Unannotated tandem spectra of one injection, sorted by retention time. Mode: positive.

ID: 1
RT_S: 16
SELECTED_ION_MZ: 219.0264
84.0822 (5)
86.0583 (6)
150.9295 (5)
177.0601 (10)
185.1319 (8)
189.9662 (7)
190.0445 (6)
195.0127 (4)
199.9854 (6)
219.0266 (100)

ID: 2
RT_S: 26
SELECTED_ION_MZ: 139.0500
87.0113 (8)
95.0623 (4)
98.9763 (10)
116.9870 (4)
121.0391 (19)
121.0612 (4)
129.9785 (4)
134.9952 (3)
139.0484 (100)

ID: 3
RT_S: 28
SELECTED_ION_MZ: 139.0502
93.0621 (3)
109.9673 (5)
121.0401 (39)
121.0652 (11)
139.0516 (100)

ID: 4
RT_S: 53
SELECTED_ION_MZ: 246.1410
87.0949 (23)
118.0908 (27)
158.0926 (25)
166.0851 (24)
187.1087 (28)
200.1256 (19)
209.0853 (16)
218.1397 (23)
227.1059 (20)
246.1404 (100)

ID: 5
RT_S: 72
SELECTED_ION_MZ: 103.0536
99.7066 (11)
103.0536 (100)

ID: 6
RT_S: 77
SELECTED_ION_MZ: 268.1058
97.0994 (7)
120.0822 (49)
121.0857 (11)
131.0892 (7)
141.0150 (6)
152.0558 (100)
155.0811 (6)
185.0731 (6)
249.1205 (7)
266.2566 (10)

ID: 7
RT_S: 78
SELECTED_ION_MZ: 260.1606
84.0424 (27)
84.0772 (25)
101.0697 (31)
129.0624 (37)
132.0995 (21)
197.1283 (56)
242.1473 (100)
243.1352 (67)
244.1458 (23)
260.1617 (76)

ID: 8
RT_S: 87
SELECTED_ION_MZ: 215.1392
84.0816 (15)
91.0494 (11)
116.0695 (36)
118.0902 (12)
132.9576 (18)
155.9755 (13)
167.9721 (16)
191.9762 (11)
198.1128 (22)
215.1413 (100)

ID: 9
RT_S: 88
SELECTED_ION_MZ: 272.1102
116.0702 (10)
127.0864 (9)
155.0838 (6)
173.0256 (7)
175.0448 (7)
185.1057 (5)
212.0930 (5)
215.1349 (5)
246.0634 (6)
272.1078 (100)

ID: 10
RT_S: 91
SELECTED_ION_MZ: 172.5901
101.0632 (40)
108.9106 (36)
128.0686 (24)
130.0905 (24)
143.0732 (36)
155.0662 (31)
160.0255 (24)
161.0828 (30)
167.0138 (41)
170.0648 (100)

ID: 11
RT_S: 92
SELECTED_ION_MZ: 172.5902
84.0783 (59)
130.0964 (48)
139.0429 (68)
143.0737 (100)
144.0831 (48)
149.9641 (46)
152.0897 (48)
158.9357 (48)
162.0061 (53)
170.0622 (41)

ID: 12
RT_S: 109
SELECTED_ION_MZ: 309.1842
86.0959 (100)
87.0999 (12)
173.1289 (22)
175.1187 (23)
187.1440 (22)
215.1388 (31)
227.1037 (12)
287.1359 (11)
304.1628 (14)
309.1851 (67)

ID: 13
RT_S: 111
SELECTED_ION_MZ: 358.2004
132.0964 (35)
181.0954 (54)
199.1044 (27)
209.0902 (26)
211.1416 (26)
226.1212 (29)
244.1289 (95)
339.2033 (31)
340.1835 (32)
358.1959 (100)

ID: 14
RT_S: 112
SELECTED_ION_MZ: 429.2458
183.1467 (10)
197.0914 (12)
200.1047 (7)
215.1377 (12)
217.1166 (16)
314.1678 (12)
316.1608 (10)
409.2128 (7)
427.2549 (23)
429.2444 (100)

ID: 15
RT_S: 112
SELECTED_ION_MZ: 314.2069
86.0948 (21)
116.0692 (24)
136.0800 (16)
157.1031 (14)
185.0920 (22)
215.1408 (48)
216.1400 (17)
229.1577 (23)
312.1842 (14)
314.2093 (100)

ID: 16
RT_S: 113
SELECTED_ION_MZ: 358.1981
86.0947 (37)
116.0738 (28)
132.1007 (60)
181.0975 (100)
187.1070 (23)
197.1314 (31)
209.0902 (31)
210.0974 (30)
244.1276 (53)
340.1854 (49)

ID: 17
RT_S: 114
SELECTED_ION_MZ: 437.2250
120.0836 (25)
167.0816 (18)
196.0618 (29)
203.1183 (30)
231.1129 (30)
247.1300 (18)
403.2264 (25)
420.2021 (21)
435.1851 (22)
437.2206 (100)

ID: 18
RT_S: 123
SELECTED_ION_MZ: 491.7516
86.0957 (54)
116.0717 (23)
155.0780 (28)
156.0734 (22)
240.1360 (59)
242.1507 (24)
258.1476 (23)
386.2071 (67)
473.7425 (23)
491.7562 (100)

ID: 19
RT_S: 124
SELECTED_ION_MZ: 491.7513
86.0964 (42)
240.1390 (38)
255.1439 (28)
258.1454 (36)
275.1740 (72)
363.1815 (31)
386.2010 (48)
489.2610 (43)
490.2320 (28)
491.7523 (100)

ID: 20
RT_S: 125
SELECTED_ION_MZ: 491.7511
86.0963 (38)
159.0898 (25)
198.1110 (22)
211.0995 (21)
242.1204 (25)
242.1534 (54)
375.2104 (22)
433.2076 (26)
489.2506 (40)
491.7504 (100)

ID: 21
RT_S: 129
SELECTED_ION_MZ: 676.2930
130.0638 (7)
157.0979 (13)
264.1248 (8)
288.1265 (9)
316.1266 (13)
361.1717 (41)
362.1747 (12)
673.2919 (6)
674.3475 (11)
676.2947 (100)

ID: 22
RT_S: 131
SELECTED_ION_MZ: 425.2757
86.0953 (21)
195.1509 (14)
196.1341 (7)
211.1064 (11)
213.1229 (87)
217.0244 (6)
310.2102 (6)
422.7534 (6)
423.1652 (12)
425.2778 (100)

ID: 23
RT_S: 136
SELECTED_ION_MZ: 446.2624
86.0968 (30)
116.0706 (34)
159.0929 (31)
217.1186 (33)
228.1350 (29)
350.1699 (54)
440.2043 (29)
444.2068 (29)
444.2531 (29)
446.2615 (100)

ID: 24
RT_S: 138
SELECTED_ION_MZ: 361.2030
120.0816 (48)
175.1188 (10)
176.1055 (11)
205.0972 (11)
221.1284 (100)
222.1324 (14)
249.1221 (38)
306.1461 (12)
310.6787 (14)
361.2031 (38)

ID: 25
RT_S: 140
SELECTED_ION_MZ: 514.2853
187.1032 (10)
197.1317 (12)
215.1390 (13)
243.1369 (15)
284.1217 (13)
300.1590 (12)
383.1887 (13)
415.2094 (15)
512.2993 (11)
514.2827 (100)

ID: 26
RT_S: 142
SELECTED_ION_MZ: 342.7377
84.0426 (11)
86.0958 (100)
116.0724 (12)
129.0997 (12)
130.0869 (8)
199.1806 (41)
227.1743 (27)
244.1663 (28)
245.1688 (13)
342.7405 (27)

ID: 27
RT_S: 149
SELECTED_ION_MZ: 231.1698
83.0851 (17)
86.0955 (100)
180.0182 (13)
185.1698 (26)
192.9106 (15)
197.1176 (13)
222.0850 (15)
222.1170 (14)
229.0844 (21)
231.1726 (98)

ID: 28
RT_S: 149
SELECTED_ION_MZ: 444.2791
86.0935 (19)
116.0704 (100)
186.1224 (18)
200.0996 (37)
214.1201 (19)
245.1848 (18)
313.1817 (21)
441.6728 (18)
442.2778 (19)
444.2812 (27)

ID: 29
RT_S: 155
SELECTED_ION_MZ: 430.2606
86.0949 (70)
110.0726 (90)
116.0686 (100)
120.0827 (70)
164.0695 (59)
197.0348 (54)
245.1854 (55)
299.1747 (52)
314.1220 (75)
428.2202 (63)

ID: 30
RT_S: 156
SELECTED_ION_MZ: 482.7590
86.0947 (22)
116.0724 (33)
187.1457 (77)
213.1225 (27)
215.1383 (100)
223.1093 (17)
319.1518 (31)
375.6911 (25)
425.2163 (17)
482.7589 (52)

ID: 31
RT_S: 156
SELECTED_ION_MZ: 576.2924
86.0947 (18)
120.0786 (12)
173.1269 (11)
175.1280 (9)
187.1060 (8)
245.1266 (7)
526.7651 (10)
573.2797 (8)
574.3193 (7)
576.2916 (100)

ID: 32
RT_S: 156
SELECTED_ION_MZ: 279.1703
86.0953 (24)
120.0793 (100)
121.0839 (8)
166.0907 (7)
178.0980 (8)
195.0766 (6)
229.1457 (7)
233.1696 (6)
260.1365 (7)
279.1675 (66)

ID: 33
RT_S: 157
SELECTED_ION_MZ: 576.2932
86.0959 (10)
120.0796 (8)
186.1273 (6)
187.1037 (6)
233.1637 (9)
483.2393 (5)
573.3274 (7)
574.2736 (5)
574.3197 (6)
576.2919 (100)

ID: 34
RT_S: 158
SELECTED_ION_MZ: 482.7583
86.0941 (78)
158.0929 (21)
187.1436 (76)
188.1468 (24)
215.1399 (100)
319.1351 (21)
328.2239 (78)
375.6923 (47)
480.2421 (24)
482.7572 (43)

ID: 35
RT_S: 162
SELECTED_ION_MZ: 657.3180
86.0979 (17)
155.1219 (15)
215.1391 (37)
217.1210 (15)
347.1252 (17)
427.2152 (18)
428.2119 (15)
597.3241 (16)
654.3170 (20)
657.3242 (100)

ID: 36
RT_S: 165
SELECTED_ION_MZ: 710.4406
213.1214 (64)
214.1256 (15)
272.1963 (29)
354.2334 (23)
407.2036 (14)
480.3092 (22)
496.3211 (18)
498.3235 (28)
708.4245 (34)
710.4407 (100)

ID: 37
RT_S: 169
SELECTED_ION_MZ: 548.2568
86.0943 (40)
120.0770 (24)
179.1197 (21)
213.1177 (22)
215.1361 (21)
272.1373 (18)
315.1314 (17)
546.2900 (63)
546.3375 (17)
548.2563 (100)

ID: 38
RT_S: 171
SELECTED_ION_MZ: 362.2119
116.0700 (36)
120.0822 (25)
132.1003 (24)
183.0981 (27)
187.1141 (33)
240.0468 (24)
245.1230 (24)
342.2177 (25)
360.1273 (35)
362.2131 (100)

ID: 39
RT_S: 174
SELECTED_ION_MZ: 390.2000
86.0952 (16)
106.0637 (12)
130.0614 (12)
180.0621 (13)
181.1334 (13)
248.1351 (11)
276.0860 (12)
293.1442 (29)
321.1758 (11)
390.1942 (100)

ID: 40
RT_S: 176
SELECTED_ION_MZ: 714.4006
86.0948 (10)
215.1403 (26)
254.1463 (12)
330.1653 (13)
387.1870 (13)
500.2834 (14)
501.2767 (11)
710.8472 (10)
711.3803 (21)
714.4026 (100)

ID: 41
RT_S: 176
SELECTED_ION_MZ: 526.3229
86.0945 (28)
136.0750 (19)
197.1289 (38)
211.1424 (19)
215.1385 (46)
217.1180 (31)
268.1435 (19)
310.2054 (25)
393.2516 (24)
526.3162 (100)

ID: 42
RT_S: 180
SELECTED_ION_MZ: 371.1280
86.0961 (5)
148.0754 (23)
166.0873 (100)
175.1176 (4)
195.1341 (5)
204.1117 (4)
228.0314 (8)
259.2630 (4)
291.1689 (25)
292.1736 (6)

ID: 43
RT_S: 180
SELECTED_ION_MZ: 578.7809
116.0685 (28)
120.0809 (32)
136.0750 (25)
217.1217 (100)
283.1483 (27)
331.1572 (31)
569.7792 (28)
570.2761 (49)
576.2976 (35)
576.3280 (28)

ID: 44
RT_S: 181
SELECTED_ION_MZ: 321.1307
150.0948 (16)
173.0974 (12)
180.0995 (14)
211.1054 (10)
222.1116 (28)
225.0942 (14)
256.0920 (15)
301.6769 (11)
319.1594 (61)
321.1276 (100)

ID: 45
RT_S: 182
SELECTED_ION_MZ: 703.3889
104.0488 (4)
116.0685 (4)
166.0965 (4)
221.1250 (4)
228.1345 (4)
231.1353 (5)
383.1808 (4)
404.2154 (3)
584.3121 (4)
703.3895 (100)

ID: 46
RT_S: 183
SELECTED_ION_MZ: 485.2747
86.0960 (32)
125.0695 (6)
199.1802 (29)
215.1374 (11)
227.1757 (41)
272.1620 (11)
372.1913 (100)
372.6915 (37)
373.1942 (10)
485.2698 (20)

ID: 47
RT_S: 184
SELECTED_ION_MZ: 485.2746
86.0960 (14)
199.1800 (30)
227.1763 (42)
228.1806 (6)
371.1662 (5)
372.1892 (100)
372.6946 (37)
373.2007 (16)
460.2451 (6)
485.2747 (19)

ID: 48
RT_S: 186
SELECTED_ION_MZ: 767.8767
120.0804 (59)
129.1055 (48)
180.1024 (48)
217.1215 (82)
218.1246 (55)
241.0662 (47)
304.1707 (49)
410.1726 (88)
411.1793 (49)
767.8738 (100)

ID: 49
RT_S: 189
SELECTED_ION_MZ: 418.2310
86.0949 (12)
120.0797 (18)
166.0910 (10)
193.1001 (16)
247.1235 (11)
273.1315 (10)
293.1449 (15)
294.1567 (100)
295.1674 (12)
418.2323 (92)

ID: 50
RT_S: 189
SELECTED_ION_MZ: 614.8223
86.0943 (13)
183.0740 (17)
200.1041 (21)
203.1367 (13)
243.1337 (16)
279.0952 (15)
497.2298 (18)
570.2952 (42)
570.7933 (30)
614.8192 (100)

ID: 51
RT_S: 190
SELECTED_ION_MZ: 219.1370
86.0973 (6)
95.0861 (6)
149.0951 (13)
161.1025 (7)
163.0093 (7)
164.0826 (12)
177.0901 (15)
196.0760 (9)
207.1309 (7)
219.1376 (100)

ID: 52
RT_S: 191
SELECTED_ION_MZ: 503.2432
136.0760 (18)
173.1267 (17)
203.0477 (19)
226.1186 (16)
243.0796 (22)
289.1823 (15)
307.1897 (40)
400.2134 (20)
485.2272 (47)
503.2424 (100)

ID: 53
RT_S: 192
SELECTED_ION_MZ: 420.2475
86.0935 (6)
178.0967 (5)
179.0905 (6)
277.1543 (8)
294.1591 (17)
295.1631 (12)
296.1715 (6)
308.1593 (5)
418.2304 (17)
420.2496 (100)

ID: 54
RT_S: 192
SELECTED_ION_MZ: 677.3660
180.1029 (31)
181.0986 (21)
227.1018 (20)
284.1382 (42)
465.2050 (21)
583.3123 (23)
585.3040 (54)
585.8143 (39)
675.2252 (24)
677.3706 (100)

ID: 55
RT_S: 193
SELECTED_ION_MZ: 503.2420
86.0938 (17)
201.1239 (22)
229.1160 (19)
229.1554 (17)
244.1646 (21)
289.1775 (20)
485.2355 (39)
500.8192 (17)
501.2821 (21)
503.2425 (100)

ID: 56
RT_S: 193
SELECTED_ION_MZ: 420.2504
86.0967 (14)
116.0690 (15)
180.1022 (20)
193.0973 (9)
194.1055 (11)
294.1579 (11)
295.1679 (16)
303.1731 (12)
418.2331 (23)
420.2472 (100)

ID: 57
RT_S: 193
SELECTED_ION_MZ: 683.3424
120.0796 (16)
233.1641 (39)
261.1582 (9)
303.1768 (9)
330.1803 (11)
331.1664 (9)
381.2272 (8)
486.2614 (8)
561.1772 (21)
683.3408 (100)

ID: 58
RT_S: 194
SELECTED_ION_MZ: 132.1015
86.0944 (66)
106.0235 (14)
113.9693 (17)
132.1033 (100)

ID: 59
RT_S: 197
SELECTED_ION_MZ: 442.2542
86.0950 (27)
116.0712 (86)
200.1277 (55)
215.1403 (38)
228.1225 (100)
326.2151 (14)
327.1901 (88)
328.1935 (17)
440.2920 (22)
442.2532 (15)

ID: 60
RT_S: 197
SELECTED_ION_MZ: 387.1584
120.0789 (4)
126.0920 (4)
134.0964 (15)
138.0921 (5)
180.1015 (100)
181.1017 (7)
303.1689 (13)
304.1651 (4)
305.1850 (16)
306.1876 (5)

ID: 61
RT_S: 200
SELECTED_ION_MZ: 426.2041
116.0704 (5)
126.0918 (5)
180.1012 (100)
181.1036 (8)
226.1269 (4)
305.1424 (4)
305.1864 (38)
306.1899 (4)
327.1449 (6)
424.1808 (23)

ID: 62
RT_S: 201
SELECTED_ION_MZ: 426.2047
86.0980 (7)
125.0750 (7)
180.1010 (100)
181.1060 (10)
183.1496 (5)
237.1081 (5)
305.1858 (42)
306.1880 (6)
424.1834 (23)
424.2992 (5)

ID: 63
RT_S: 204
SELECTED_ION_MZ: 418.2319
86.0956 (11)
130.0627 (14)
173.0967 (14)
188.0716 (20)
205.0925 (20)
227.1189 (24)
255.1147 (10)
321.1776 (30)
416.2237 (13)
418.2337 (100)

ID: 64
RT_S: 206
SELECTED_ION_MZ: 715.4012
229.1553 (13)
333.1871 (19)
364.1727 (9)
398.1762 (16)
418.2371 (8)
438.1642 (11)
618.3488 (11)
712.3528 (9)
713.3500 (9)
715.3943 (100)

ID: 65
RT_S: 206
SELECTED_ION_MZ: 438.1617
120.0799 (10)
211.1453 (18)
279.1150 (13)
295.1006 (12)
323.0980 (15)
326.2041 (11)
341.1127 (9)
389.2021 (9)
436.2498 (13)
438.1621 (100)

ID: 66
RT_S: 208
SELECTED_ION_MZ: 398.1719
116.0718 (12)
130.0677 (7)
209.1071 (8)
213.1223 (20)
227.1178 (100)
228.1214 (20)
255.1126 (43)
256.1140 (13)
283.1075 (25)
398.1732 (61)

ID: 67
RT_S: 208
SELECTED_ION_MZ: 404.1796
116.0727 (21)
215.1155 (21)
229.1530 (21)
230.1130 (35)
231.1204 (20)
289.1156 (23)
307.1211 (23)
358.1768 (23)
386.1686 (45)
404.1792 (100)

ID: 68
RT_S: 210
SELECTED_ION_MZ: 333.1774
216.1057 (7)
218.1137 (9)
236.1263 (25)
237.1397 (4)
249.1630 (8)
267.1744 (6)
295.1678 (4)
313.1956 (4)
331.2018 (7)
333.1747 (100)

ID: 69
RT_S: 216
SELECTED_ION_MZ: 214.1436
81.0697 (15)
116.0708 (26)
162.0032 (12)
168.1345 (18)
173.0947 (12)
199.1529 (14)
200.0611 (18)
202.0854 (16)
210.1125 (20)
214.1455 (100)

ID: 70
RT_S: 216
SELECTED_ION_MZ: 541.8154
84.0810 (10)
86.0954 (29)
129.1017 (9)
199.1817 (29)
213.1231 (7)
227.1750 (37)
428.7320 (100)
429.2332 (48)
539.2883 (10)
541.8168 (71)

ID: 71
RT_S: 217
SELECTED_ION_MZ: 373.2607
86.0970 (38)
144.0814 (100)
147.1179 (24)
161.1094 (41)
187.1464 (20)
215.1361 (18)
274.1902 (44)
356.2278 (28)
371.2588 (28)
373.2561 (87)

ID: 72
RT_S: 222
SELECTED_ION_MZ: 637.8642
199.1786 (30)
227.1758 (73)
229.1605 (16)
230.1478 (15)
256.1440 (25)
321.1826 (22)
326.2398 (19)
344.1954 (17)
635.3375 (30)
637.8688 (100)

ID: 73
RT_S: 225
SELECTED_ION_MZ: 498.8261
86.0955 (37)
187.1454 (100)
215.1387 (66)
244.1671 (38)
313.1857 (29)
391.7684 (28)
496.2090 (25)
496.2663 (32)
497.2284 (29)
498.8232 (44)

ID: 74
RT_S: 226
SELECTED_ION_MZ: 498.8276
84.0789 (24)
120.0762 (24)
159.0910 (36)
187.1467 (88)
215.1403 (69)
244.1656 (50)
314.1855 (24)
496.2589 (26)
497.2623 (40)
498.8268 (100)

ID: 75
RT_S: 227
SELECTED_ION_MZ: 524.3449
120.0803 (57)
144.1044 (47)
169.1326 (75)
213.1596 (90)
278.0184 (45)
312.1838 (100)
409.2752 (62)
507.9917 (38)
517.9360 (44)
521.3767 (38)

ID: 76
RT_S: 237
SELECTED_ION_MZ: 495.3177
184.1344 (7)
190.0911 (9)
213.1238 (100)
229.1710 (7)
283.2059 (8)
304.1544 (8)
312.1875 (12)
462.2693 (10)
480.2794 (19)
493.2426 (16)

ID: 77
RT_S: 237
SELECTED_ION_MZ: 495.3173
184.0737 (12)
184.1353 (7)
197.1292 (6)
202.1217 (8)
213.1231 (100)
290.1381 (7)
304.1580 (7)
312.1882 (12)
380.2597 (7)
480.2765 (17)

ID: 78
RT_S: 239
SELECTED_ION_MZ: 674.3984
86.0950 (21)
144.1227 (11)
147.1079 (13)
187.1435 (82)
213.1263 (19)
215.1162 (12)
215.1411 (42)
313.1145 (12)
343.1620 (20)
674.3991 (100)

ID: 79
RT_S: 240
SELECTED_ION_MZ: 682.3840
120.0763 (36)
175.1183 (44)
180.1004 (68)
285.1327 (32)
303.2102 (32)
365.1617 (31)
368.2368 (31)
646.5998 (35)
680.3424 (62)
682.3839 (100)

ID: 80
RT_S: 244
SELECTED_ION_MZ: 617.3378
86.0955 (10)
315.1653 (11)
337.2498 (12)
483.3158 (15)
492.2458 (34)
493.2540 (10)
519.3765 (52)
520.3892 (13)
538.3990 (13)
617.3326 (100)

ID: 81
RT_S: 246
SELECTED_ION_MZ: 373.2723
135.1167 (22)
153.0836 (18)
175.1519 (18)
201.1258 (19)
209.1180 (24)
325.2509 (18)
355.2603 (29)
356.2697 (37)
371.2431 (22)
373.2712 (100)

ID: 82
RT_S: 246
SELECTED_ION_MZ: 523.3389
120.0791 (19)
133.0611 (60)
199.1482 (21)
326.1597 (15)
470.2827 (37)
487.3150 (30)
505.3252 (36)
507.4993 (16)
521.2817 (22)
523.3329 (100)

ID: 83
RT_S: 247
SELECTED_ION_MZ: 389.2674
135.1179 (29)
211.1428 (24)
335.2400 (28)
353.2497 (100)
354.2560 (24)
369.2465 (24)
371.2528 (62)
372.2571 (32)
387.2491 (40)
389.2647 (91)

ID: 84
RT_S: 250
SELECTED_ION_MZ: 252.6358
81.0668 (11)
186.0850 (9)
193.1080 (11)
214.1091 (15)
217.1211 (15)
223.1233 (10)
232.1241 (24)
241.1271 (70)
250.1310 (100)
251.1266 (25)

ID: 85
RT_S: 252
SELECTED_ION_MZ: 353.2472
121.0995 (18)
131.0886 (22)
145.0996 (16)
159.1171 (15)
185.1288 (14)
186.1381 (15)
211.1491 (26)
319.1234 (18)
351.2163 (27)
353.2473 (100)

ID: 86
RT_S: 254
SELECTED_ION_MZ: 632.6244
86.0943 (29)
120.0835 (34)
129.1043 (14)
233.1640 (21)
261.1587 (12)
303.1691 (15)
361.1815 (15)
629.0932 (14)
629.5895 (15)
632.6237 (100)

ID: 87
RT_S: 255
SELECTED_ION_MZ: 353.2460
115.0378 (16)
128.0660 (33)
169.1032 (18)
185.1314 (25)
211.1490 (19)
220.0358 (16)
250.1667 (16)
351.1805 (17)
351.2187 (17)
353.2438 (100)

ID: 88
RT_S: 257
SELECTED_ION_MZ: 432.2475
76.0199 (3)
236.1261 (9)
289.1929 (4)
335.1950 (20)
336.2005 (3)
349.2002 (3)
397.3061 (3)
430.2184 (5)
430.2923 (4)
432.2458 (100)

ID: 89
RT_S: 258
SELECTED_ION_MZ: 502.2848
86.0932 (10)
144.0807 (18)
161.1062 (13)
183.1473 (12)
201.1006 (12)
229.0999 (12)
274.1904 (32)
342.1830 (26)
500.2854 (12)
502.2873 (100)

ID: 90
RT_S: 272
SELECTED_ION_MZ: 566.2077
427.2169 (40)
428.2161 (21)
445.2234 (84)
446.2292 (18)
463.2383 (22)
464.2447 (12)
525.1789 (23)
526.1798 (12)
543.1900 (100)
544.1949 (30)

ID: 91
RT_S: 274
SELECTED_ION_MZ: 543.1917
209.1259 (9)
395.4771 (11)
428.2245 (10)
443.1884 (9)
445.2223 (44)
446.2412 (9)
463.2488 (12)
507.9842 (12)
525.1768 (12)
543.1934 (100)

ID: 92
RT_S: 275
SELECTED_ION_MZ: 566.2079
411.2198 (30)
427.2145 (36)
445.2274 (51)
446.2267 (24)
447.2419 (32)
525.1847 (23)
527.2042 (37)
543.1885 (91)
544.1995 (37)
545.2051 (100)

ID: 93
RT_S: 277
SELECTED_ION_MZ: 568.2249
393.2072 (26)
411.2200 (39)
429.2285 (24)
430.2341 (10)
447.2441 (22)
509.1895 (13)
527.1953 (60)
528.2018 (11)
545.2093 (100)
546.2159 (18)

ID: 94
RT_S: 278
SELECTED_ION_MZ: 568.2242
393.2076 (14)
411.2194 (29)
429.2281 (19)
430.2335 (8)
447.2387 (20)
509.1869 (11)
527.2013 (52)
528.2038 (16)
545.2087 (100)
546.2131 (18)

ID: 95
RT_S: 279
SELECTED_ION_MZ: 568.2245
393.2100 (23)
411.2210 (58)
412.2256 (19)
429.2288 (39)
447.2362 (23)
465.2522 (16)
527.1965 (60)
528.1997 (12)
545.2074 (100)
546.2076 (26)

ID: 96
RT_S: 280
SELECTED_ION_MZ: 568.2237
393.2080 (25)
411.2199 (40)
412.2261 (16)
429.2320 (30)
430.2341 (15)
447.2417 (28)
527.1963 (49)
528.1981 (22)
545.2077 (100)
546.2102 (13)

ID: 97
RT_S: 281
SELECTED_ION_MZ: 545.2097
355.2623 (14)
373.2755 (9)
393.2113 (14)
411.2212 (25)
427.2073 (10)
429.2317 (30)
430.2292 (10)
447.2432 (8)
527.2017 (39)
545.2120 (100)

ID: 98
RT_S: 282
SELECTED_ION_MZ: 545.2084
355.2586 (24)
373.2738 (17)
393.2140 (18)
411.2143 (22)
427.1944 (19)
429.2302 (20)
429.3017 (16)
447.2424 (24)
527.1903 (38)
545.2073 (100)

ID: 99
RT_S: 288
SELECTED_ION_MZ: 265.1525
169.0693 (24)
201.1549 (21)
206.1102 (27)
215.1196 (40)
224.1260 (66)
233.1330 (100)
242.1349 (55)
251.1422 (19)
254.1440 (63)
263.1499 (39)

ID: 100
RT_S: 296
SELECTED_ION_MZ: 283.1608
147.1157 (32)
159.1167 (26)
215.1169 (34)
224.1248 (100)
233.0984 (28)
233.1278 (36)
242.1371 (49)
251.1416 (64)
260.1472 (47)
283.1608 (36)

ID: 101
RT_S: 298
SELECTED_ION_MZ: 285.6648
209.1198 (18)
215.1198 (58)
224.1268 (99)
233.1332 (62)
242.1361 (70)
251.1420 (67)
260.1454 (100)
263.1516 (24)
272.1560 (55)
274.1613 (19)

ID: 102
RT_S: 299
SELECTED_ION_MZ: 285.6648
206.1141 (14)
215.1216 (62)
224.1228 (100)
233.1323 (44)
242.1339 (44)
251.1383 (49)
252.1456 (13)
260.1467 (44)
272.1562 (46)
283.1623 (14)

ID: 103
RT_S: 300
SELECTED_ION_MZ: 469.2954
355.2605 (49)
410.2582 (50)
419.2638 (59)
429.2289 (76)
446.2802 (73)
447.2404 (100)
457.7845 (67)
458.2894 (44)
465.2494 (69)
466.2564 (37)

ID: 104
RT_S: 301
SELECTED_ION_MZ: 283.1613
184.0893 (21)
203.1011 (25)
215.1164 (30)
224.1231 (100)
233.1299 (58)
242.1355 (61)
251.1398 (28)
260.1446 (36)
272.1546 (34)
283.1592 (22)

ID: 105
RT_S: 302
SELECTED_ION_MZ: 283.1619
206.1174 (33)
215.1217 (41)
224.1266 (100)
233.1263 (82)
242.1325 (48)
251.1403 (78)
260.1493 (96)
269.1570 (25)
272.1541 (31)
274.1566 (22)

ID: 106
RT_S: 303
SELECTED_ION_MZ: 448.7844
355.2629 (100)
356.2663 (47)
371.2558 (32)
399.2277 (25)
401.7603 (30)
410.2581 (65)
413.3047 (28)
419.2639 (58)
437.2800 (33)
447.2396 (92)

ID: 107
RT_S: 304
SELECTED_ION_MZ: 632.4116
159.1163 (20)
355.2633 (100)
373.2733 (43)
429.2246 (23)
447.2395 (52)
448.2512 (19)
465.2539 (81)
483.2528 (18)
629.2901 (21)
632.4097 (72)

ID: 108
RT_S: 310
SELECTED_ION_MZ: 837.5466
355.2634 (9)
429.2591 (39)
430.2632 (8)
431.2757 (100)
432.2804 (34)
447.2504 (6)
632.4140 (23)
632.9103 (16)
633.4186 (9)
837.5518 (10)

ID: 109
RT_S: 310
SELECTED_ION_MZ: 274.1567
171.0332 (21)
191.1039 (23)
209.1240 (19)
224.1246 (38)
233.1284 (90)
233.8887 (18)
238.0355 (20)
261.0845 (21)
263.1492 (100)
272.1516 (23)

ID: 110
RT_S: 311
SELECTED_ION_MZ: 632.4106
159.1170 (4)
355.2617 (13)
356.2647 (5)
411.2213 (8)
429.2314 (11)
430.2312 (6)
447.2425 (39)
448.2478 (6)
465.2485 (7)
632.4138 (100)

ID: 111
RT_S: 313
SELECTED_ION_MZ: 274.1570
131.9751 (32)
215.1192 (36)
223.1217 (28)
224.1280 (100)
233.1312 (50)
242.1373 (30)
250.1400 (29)
260.1429 (31)
263.1521 (55)
272.1562 (48)

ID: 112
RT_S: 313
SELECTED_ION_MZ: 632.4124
355.2618 (12)
373.2782 (9)
410.2503 (7)
429.2347 (12)
430.2313 (8)
446.2831 (7)
447.2408 (39)
448.2492 (14)
465.2575 (16)
632.4133 (100)

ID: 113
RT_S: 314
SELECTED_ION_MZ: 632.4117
131.0849 (7)
355.2581 (12)
373.2809 (8)
391.2844 (8)
429.2273 (14)
447.2403 (27)
448.2463 (9)
465.2510 (9)
466.2452 (7)
632.4131 (100)

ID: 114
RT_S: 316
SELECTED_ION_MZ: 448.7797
175.1554 (23)
202.1689 (22)
235.1395 (26)
355.2574 (42)
410.2536 (43)
410.7634 (49)
419.2612 (48)
437.2729 (60)
446.2806 (100)
447.2430 (95)

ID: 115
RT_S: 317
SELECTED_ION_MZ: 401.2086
145.0591 (27)
179.0411 (14)
222.1853 (52)
280.1723 (30)
298.1805 (11)
308.1668 (100)
309.1663 (18)
383.1943 (55)
384.1953 (14)
401.2073 (76)

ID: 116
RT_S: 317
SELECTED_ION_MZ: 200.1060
95.0485 (6)
109.0516 (12)
123.1152 (5)
157.0663 (5)
158.9611 (4)
166.0631 (6)
173.0654 (5)
176.9827 (5)
181.9878 (7)
200.1047 (100)

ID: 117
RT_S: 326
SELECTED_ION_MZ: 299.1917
130.1181 (8)
139.1151 (7)
156.0794 (11)
261.2200 (7)
262.1432 (10)
280.1578 (13)
282.2745 (9)
283.1729 (18)
284.1733 (9)
299.1895 (100)

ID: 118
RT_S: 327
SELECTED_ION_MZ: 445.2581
123.0743 (13)
186.1520 (16)
189.0900 (14)
311.2055 (13)
341.1551 (15)
373.1920 (12)
380.3202 (19)
427.2487 (38)
428.2390 (16)
445.2539 (100)

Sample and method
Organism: Mus musculus
Instrument: maXis
Preparation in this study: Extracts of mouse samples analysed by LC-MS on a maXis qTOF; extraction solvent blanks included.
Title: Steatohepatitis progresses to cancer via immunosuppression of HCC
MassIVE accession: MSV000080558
